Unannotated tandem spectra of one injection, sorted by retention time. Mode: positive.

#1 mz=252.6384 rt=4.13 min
Large, >15%: 137.0550 / 139.0765 / 223.1328 / 233.1140 / 234.0499 / 235.0506 / 236.0508 / 251.0508 / 251.1251. Small, <15%: 107.0855 / 121.0643 / 199.1121 / 209.1100 / 209.9317 / 234.1236 / 235.1380 / 236.1714 / 244.1366.

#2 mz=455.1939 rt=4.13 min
Large, >15%: 455.1900. Small, <15%: 110.1050 / 145.0971 / 157.0885 / 195.0998 / 211.0961 / 227.1379 / 231.1085 / 272.1228 / 273.0659 / 293.1320 / 436.7486 / 453.2087.

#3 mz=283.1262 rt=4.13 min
Large, >15%: 281.1126 / 281.1416 / 283.1235. Small, <15%: 100.0750 / 114.0591 / 137.0575 / 139.1129 / 145.0953 / 151.0315 / 157.0512 / 183.1182 / 203.9654 / 209.0726 / 230.1251 / 234.8484 / 235.1319 / 254.1103 / 268.1042.

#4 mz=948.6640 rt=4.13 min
Large, >15%: 412.2850 / 413.2881 / 430.2970 / 466.3149 / 488.2982 / 489.2996. Small, <15%: 431.2999 / 448.3072 / 467.3195 / 470.2864 / 483.3410 / 505.2602 / 717.9438 / 718.4458 / 931.6192 / 932.6348 / 933.6124 / 948.6631.

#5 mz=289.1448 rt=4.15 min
Large, >15%: 257.1288 / 289.1410. Small, <15%: 101.0743 / 132.9641 / 167.1055 / 172.0926 / 183.0667 / 211.1327 / 213.0990 / 214.1118 / 227.0871 / 228.0922 / 229.0981 / 229.1217 / 242.1051 / 258.1323 / 274.1941 / 287.0778.

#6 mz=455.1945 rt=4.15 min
Large, >15%: 455.1887. Small, <15%: 101.0583 / 123.0397 / 137.1065 / 138.0886 / 205.1412 / 241.0299 / 261.1173 / 283.1249 / 289.1347 / 325.1525 / 386.1815 / 393.1888 / 407.1770 / 427.2170 / 453.2110 / 453.2600.

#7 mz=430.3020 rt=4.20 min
Large, >15%: 319.2378 / 337.2519 / 412.2844 / 413.2873. Small, <15%: 133.1019 / 155.0724 / 157.1005 / 173.0794 / 183.1103 / 198.1101 / 209.1346 / 211.1502 / 213.1639 / 215.1463 / 215.1939 / 227.1427 / 241.1985 / 338.2523.

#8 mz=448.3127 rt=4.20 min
Large, >15%: 155.0701 / 337.2529 / 412.2857 / 413.2875 / 430.2964 / 433.2047. Small, <15%: 171.1174 / 173.0825 / 183.1178 / 185.1347 / 201.1647 / 210.1375 / 227.1423 / 241.1945 / 319.2470 / 338.2552 / 414.2853 / 431.3018.

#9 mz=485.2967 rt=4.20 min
Large, >15%: 213.1599 / 227.1450 / 319.2454 / 337.2523 / 338.2570 / 412.2824 / 413.2803 / 430.2946 / 448.3079 / 466.3164 / 467.3179 / 470.2886 / 485.2910. Small, <15%: 158.0796 / 295.2074 / 431.2989 / 449.3050 / 476.2772.

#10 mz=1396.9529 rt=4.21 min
Large, >15%: 412.2841 / 413.2894 / 430.2953 / 431.2976 / 448.3059 / 449.3088 / 466.3155 / 467.3209 / 931.6275 / 932.6279 / 933.6260. Small, <15%: 414.2831 / 432.3067 / 468.3239.

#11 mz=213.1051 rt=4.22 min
Large, >15%: 108.0672 / 136.0633 / 213.1028. Small, <15%: 107.0602 / 109.0525 / 111.0566 / 115.0512 / 135.0532 / 166.0760 / 168.0764 / 169.0873 / 184.0940 / 185.1038 / 195.0932 / 197.0433 / 198.0516 / 200.0364 / 211.0917.

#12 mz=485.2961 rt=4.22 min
Large, >15%: 180.1045 / 213.1584 / 219.1260 / 225.1938 / 237.1692 / 241.1546 / 295.2392 / 319.2458 / 337.2511 / 412.2844 / 413.2896 / 430.2928 / 431.2931 / 448.3091 / 466.3157 / 467.3176 / 470.2894 / 485.2903.

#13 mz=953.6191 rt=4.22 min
Large, >15%: 488.3002 / 489.3000 / 953.6164. Small, <15%: 170.1880 / 338.2558 / 412.2889 / 413.2841 / 430.3043 / 431.3091 / 466.3240 / 467.3232 / 484.9398 / 485.2135 / 490.3087 / 504.2564 / 510.2743 / 522.2955 / 932.6122.

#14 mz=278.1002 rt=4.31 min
Large, >15%: 77.0296 / 81.9477 / 105.0694 / 117.0656 / 147.1240 / 159.0813 / 162.0854 / 173.1322 / 199.1283 / 208.0900 / 219.1716 / 225.1010 / 232.0949 / 251.1395 / 258.0388 / 259.0521 / 261.0729 / 276.0608.

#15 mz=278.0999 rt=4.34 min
Large, >15%: 278.0970. Small, <15%: 103.0559 / 125.0973 / 127.1148 / 147.0998 / 153.0269 / 181.0769 / 193.0750 / 205.0941 / 216.1400 / 219.1756 / 221.0522 / 233.1594 / 259.0541 / 260.0685 / 264.0796 / 276.1339 / 276.1845.

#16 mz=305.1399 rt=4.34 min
Large, >15%: 61.9877 / 129.0677 / 169.0403 / 184.1137 / 185.1357 / 191.8656 / 205.1327 / 228.0873 / 229.1320 / 230.0722 / 245.1134 / 257.1296 / 258.1358 / 269.2236 / 276.0917 / 287.2423 / 303.1078 / 303.1601.

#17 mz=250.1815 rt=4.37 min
Large, >15%: 121.0287 / 205.1226 / 233.1153 / 234.0496 / 235.0494 / 236.0578 / 250.1780. Small, <15%: 136.0326 / 149.0579 / 150.0592 / 163.0543 / 171.0297 / 189.0390 / 213.0976 / 220.1229 / 229.0843 / 233.0475 / 234.1198.

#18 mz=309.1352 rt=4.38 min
Large, >15%: 105.0697 / 307.1246 / 309.1322. Small, <15%: 109.0651 / 109.1004 / 117.0725 / 119.0857 / 123.0813 / 135.0822 / 161.0948 / 175.1114 / 193.0885 / 227.1220 / 249.1114 / 250.1141 / 251.1378 / 261.1469 / 307.2280.

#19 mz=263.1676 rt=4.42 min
Large, >15%: 245.0429 / 246.0501 / 247.0560. Small, <15%: 141.0174 / 149.0846 / 180.0350 / 189.0958 / 190.0794 / 203.1394 / 211.0845 / 245.1030 / 247.1617 / 248.0655 / 251.0446 / 261.0735 / 261.1857.

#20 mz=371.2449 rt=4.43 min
Large, >15%: 73.8768 / 105.0676 / 145.1014 / 178.0945 / 181.0928 / 182.0871 / 183.0932 / 197.1352 / 205.1737 / 211.0885 / 250.0757 / 297.2634 / 298.0850 / 309.1220 / 310.1208 / 329.1887 / 331.1792 / 331.7006.

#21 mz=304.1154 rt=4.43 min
Large, >15%: 304.1120. Small, <15%: 70.9609 / 133.1011 / 174.1035 / 182.1214 / 187.1500 / 205.1342 / 247.1640 / 261.1824 / 269.2211 / 285.1934 / 286.0430 / 287.0687 / 292.1036 / 302.0623 / 302.1166 / 302.1581.

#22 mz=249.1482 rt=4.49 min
Large, >15%: 234.0490. Small, <15%: 121.1057 / 138.0977 / 169.0585 / 173.1008 / 175.0599 / 213.1010 / 227.0887 / 229.1974 / 231.0749 / 235.0499 / 236.1482 / 247.1390.

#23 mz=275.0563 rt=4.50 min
Large, >15%: 258.0503 / 259.0509 / 275.0536. Small, <15%: 171.1344 / 173.1311 / 234.1171 / 260.0503.

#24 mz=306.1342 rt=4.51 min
Large, >15%: 304.1113. Small, <15%: 103.0597 / 109.1013 / 171.1093 / 185.0870 / 203.1376 / 205.1334 / 213.1334 / 213.1613 / 247.1229 / 263.0529 / 287.1901 / 287.2385 / 290.1812.

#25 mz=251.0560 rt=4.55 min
Large, >15%: 234.0511. Small, <15%: 235.0534 / 251.0529.

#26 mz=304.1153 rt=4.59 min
Large, >15%: 304.1121. Small, <15%: 107.0840 / 123.1138 / 133.1039 / 147.1206 / 195.1442 / 198.0414 / 201.1264 / 219.1749 / 223.0411 / 244.2266 / 253.1743 / 255.1083 / 259.0496 / 275.1299 / 287.2390 / 288.1039 / 302.2984.

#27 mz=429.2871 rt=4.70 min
Large, >15%: 429.2833. Small, <15%: 105.0708 / 107.0463 / 143.0732 / 159.1142 / 188.0422 / 229.1221 / 237.1059 / 246.1261 / 273.1754 / 327.1515 / 333.1664 / 342.2629 / 387.2412 / 415.2343 / 427.1775 / 427.2387.

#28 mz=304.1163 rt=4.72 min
Large, >15%: 137.1357 / 157.1012 / 187.1517 / 199.1421 / 206.1442 / 212.0886 / 263.1436 / 278.1020 / 302.1352.

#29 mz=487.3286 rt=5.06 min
Large, >15%: 485.2531 / 487.3264. Small, <15%: 185.1557 / 231.1337 / 388.2629 / 445.2821 / 446.2677 / 467.2380 / 468.2291 / 471.2733.

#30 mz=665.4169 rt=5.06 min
Large, >15%: 665.4089. Small, <15%: 147.0905 / 188.1897 / 227.0994 / 311.1524 / 335.1865 / 347.0742 / 413.2675 / 437.1936 / 438.1868 / 528.6745 / 662.4650.

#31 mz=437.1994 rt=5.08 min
Large, >15%: 437.1942. Small, <15%: 162.0551 / 163.0846 / 168.0258 / 185.1573 / 200.1038 / 212.0535 / 213.1264 / 219.1172 / 225.1667 / 293.0921 / 303.1221 / 309.0873 / 376.1752 / 379.1691 / 423.1852 / 435.1785 / 435.2582.

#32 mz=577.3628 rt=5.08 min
Large, >15%: 577.3553. Small, <15%: 119.0854 / 169.1103 / 237.1702 / 271.0543 / 395.1996 / 419.2179 / 459.2161 / 520.9287 / 575.2659 / 575.7819.

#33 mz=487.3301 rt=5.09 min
Large, >15%: 185.1531 / 487.3275. Small, <15%: 265.1281 / 357.2155 / 412.0818 / 445.2768 / 467.3218 / 485.1661 / 485.2509.

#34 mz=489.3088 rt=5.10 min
Large, >15%: 487.3222 / 489.3039. Small, <15%: 175.1189 / 186.1542 / 280.1502 / 323.1153 / 331.1682 / 334.1798 / 440.1671.

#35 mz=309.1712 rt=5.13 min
Large, >15%: 263.1250 / 309.1675. Small, <15%: 123.0835 / 138.0136 / 159.0802 / 159.1165 / 225.0790 / 230.2112 / 235.0934 / 240.1441 / 265.0920 / 266.1069 / 289.1482 / 291.1884 / 292.0291 / 293.1994 / 307.1208 / 307.2167.

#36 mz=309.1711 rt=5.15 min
Large, >15%: 263.1230 / 309.1676. Small, <15%: 105.0711 / 139.0060 / 147.0830 / 195.1270 / 244.0835 / 252.0867 / 262.1153 / 263.0499 / 266.1069 / 275.1991 / 280.0713 / 290.1882 / 291.1957 / 292.0363 / 307.0832 / 307.1277.

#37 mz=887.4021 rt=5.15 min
Large, >15%: 217.1167 / 225.0423 / 583.5098.

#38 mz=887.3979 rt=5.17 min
Large, >15%: 887.3890. Small, <15%: 156.0807 / 235.1212 / 286.1776 / 304.0754 / 323.1577 / 416.1495 / 487.2824 / 493.1343 / 506.1828 / 516.2371 / 537.2790 / 884.7425.

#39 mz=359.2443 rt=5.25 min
Large, >15%: 105.0692 / 121.1013 / 175.1109 / 203.1790 / 209.1330 / 230.1108 / 299.2026 / 311.1553 / 332.2410 / 336.0290 / 352.2390 / 353.1711 / 357.1354 / 357.2002.

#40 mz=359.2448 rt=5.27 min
Large, >15%: 357.1460 / 359.2412. Small, <15%: 100.0730 / 105.0711 / 109.0983 / 150.0697 / 157.1067 / 158.0635 / 171.1128 / 181.1024 / 185.1016 / 224.1563 / 254.1446 / 272.9124 / 295.2153 / 325.0380 / 335.1572 / 357.2063.

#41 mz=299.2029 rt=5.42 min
Large, >15%: 284.0651 / 285.0681. Small, <15%: 133.0680 / 133.1077 / 135.9906 / 143.0788 / 145.1021 / 161.0892 / 173.1301 / 179.0958 / 207.1384 / 268.0926 / 275.0504 / 275.7038 / 280.1332 / 281.1145 / 282.0469 / 297.1052.

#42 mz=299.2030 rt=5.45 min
Large, >15%: 284.0645 / 285.0653. Small, <15%: 95.0871 / 107.0832 / 121.9453 / 130.0755 / 144.0919 / 159.1163 / 171.1164 / 199.1465 / 201.1373 / 209.1268 / 237.1603 / 239.1464 / 257.2469 / 266.0320 / 297.1260 / 297.2549.

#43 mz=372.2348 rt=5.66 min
Large, >15%: 156.1389 / 199.0887 / 354.2190 / 356.2202 / 370.1460. Small, <15%: 215.0907 / 216.1258 / 232.1252 / 299.1287 / 330.1350 / 335.1533 / 351.1857 / 353.9799 / 355.2212 / 357.2292.

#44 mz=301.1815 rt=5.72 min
Large, >15%: 100.0750 / 117.0700 / 119.0850 / 133.1008 / 135.0819 / 145.1003 / 173.1321 / 185.1321 / 189.0563 / 197.1301 / 256.1608 / 258.2436 / 271.0547 / 279.0886 / 283.2078 / 284.0632 / 286.0777 / 299.1433.

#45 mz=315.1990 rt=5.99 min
Large, >15%: 117.0684 / 131.0885 / 145.0659 / 147.1145 / 171.0754 / 187.1115 / 188.1155 / 199.1138 / 213.1281 / 298.0829 / 315.1951. Small, <15%: 109.0993 / 147.0805 / 171.1240 / 175.1083 / 185.0974 / 199.1512 / 214.1382.

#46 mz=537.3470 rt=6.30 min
Large, >15%: 170.0945 / 265.1184 / 286.9922 / 293.1897 / 535.2700.

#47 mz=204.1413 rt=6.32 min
Large, >15%: 188.1072 / 189.1147 / 190.1191 / 204.1378. Small, <15%: 101.9479 / 120.0858 / 145.1013 / 147.0714 / 147.1132 / 149.0087 / 174.0843 / 175.0965.

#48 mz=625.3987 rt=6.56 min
Large, >15%: 625.3924. Small, <15%: 145.0617 / 161.0947 / 231.0965 / 281.1406 / 295.1916 / 315.1892 / 333.1957 / 351.2623 / 372.9449 / 382.9469 / 394.1394 / 413.2646 / 432.0233 / 593.1050 / 622.3923 / 623.3177 / 623.4124.

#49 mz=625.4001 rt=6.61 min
Large, >15%: 623.3068 / 625.3912. Small, <15%: 183.0980 / 343.1664 / 373.8869 / 435.2267 / 498.2942 / 622.3809.

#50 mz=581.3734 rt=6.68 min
Large, >15%: 186.0837 / 243.1269 / 399.1925 / 565.0425.

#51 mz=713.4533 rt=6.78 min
Large, >15%: 713.4448. Small, <15%: 107.1141 / 149.0945 / 165.1303 / 177.1300 / 214.1190 / 279.0228 / 329.1778 / 339.1893 / 361.2369 / 388.1909 / 406.0744 / 421.2364 / 469.4667 / 518.0093 / 564.1019 / 709.4952 / 711.3580.

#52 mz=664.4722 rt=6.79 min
Large, >15%: 87.1034 / 149.0772 / 176.0887 / 233.1950 / 328.1108 / 363.0746 / 516.7201 / 617.7217 / 647.4402 / 648.4421 / 664.4644.

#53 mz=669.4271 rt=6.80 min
Large, >15%: 669.4196. Small, <15%: 170.0919 / 199.0334 / 233.1871 / 258.1412 / 277.1138 / 281.1377 / 342.1783 / 345.1683 / 359.1671 / 378.0991 / 414.2699 / 421.2277 / 449.1164 / 625.9894 / 628.7391 / 666.9959 / 667.4633.

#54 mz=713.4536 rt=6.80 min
Large, >15%: 225.1071 / 346.1404 / 361.2383 / 362.2303 / 403.1122 / 455.3304 / 692.5095 / 709.4933 / 710.4869 / 710.6071.

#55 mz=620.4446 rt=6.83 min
Large, >15%: 233.1913 / 603.4092 / 620.4376. Small, <15%: 133.0854 / 134.0900 / 147.0802 / 165.0870 / 177.1076 / 211.1174 / 221.1368 / 277.2101 / 321.2407 / 329.1626 / 526.1824 / 564.2110 / 589.1942 / 604.4115.

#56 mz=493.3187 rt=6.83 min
Large, >15%: 493.3130. Small, <15%: 156.0791 / 259.1218 / 317.1860 / 410.0256 / 491.1454.

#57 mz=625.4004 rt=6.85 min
Large, >15%: 625.3913. Small, <15%: 109.1011 / 140.0701 / 145.0997 / 170.0952 / 184.1039 / 194.0314 / 229.0898 / 230.1114 / 259.1068 / 271.1553 / 291.1373 / 317.2007 / 318.2075 / 375.1933 / 605.4225 / 622.4399 / 622.5997.

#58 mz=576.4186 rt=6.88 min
Large, >15%: 233.1929 / 277.2171 / 559.3816 / 576.4102. Small, <15%: 119.0843 / 121.0644 / 133.0865 / 165.0884 / 177.1180 / 191.1038 / 223.1626 / 229.1682 / 253.1414 / 303.2451 / 335.8723 / 447.2517 / 560.3842 / 561.4080.

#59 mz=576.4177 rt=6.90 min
Large, >15%: 121.0654 / 147.0801 / 165.0904 / 177.1130 / 186.0871 / 233.1907 / 267.1168 / 277.2196 / 283.1774 / 353.2231 / 368.1551 / 447.2639 / 494.0671 / 518.2266 / 559.3793 / 560.3894. Small, <15%: 133.0873 / 221.1316.

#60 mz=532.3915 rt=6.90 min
Large, >15%: 147.0807 / 165.0920 / 221.1360 / 233.1877 / 403.2332 / 515.3561 / 516.3566. Small, <15%: 121.0608 / 129.0665 / 133.0858 / 165.1165 / 177.1126 / 277.2134 / 321.2590 / 322.2361 / 404.2282 / 465.2490 / 517.3559.

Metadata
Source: Cyanobacteria
Acquired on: maXis
Preparation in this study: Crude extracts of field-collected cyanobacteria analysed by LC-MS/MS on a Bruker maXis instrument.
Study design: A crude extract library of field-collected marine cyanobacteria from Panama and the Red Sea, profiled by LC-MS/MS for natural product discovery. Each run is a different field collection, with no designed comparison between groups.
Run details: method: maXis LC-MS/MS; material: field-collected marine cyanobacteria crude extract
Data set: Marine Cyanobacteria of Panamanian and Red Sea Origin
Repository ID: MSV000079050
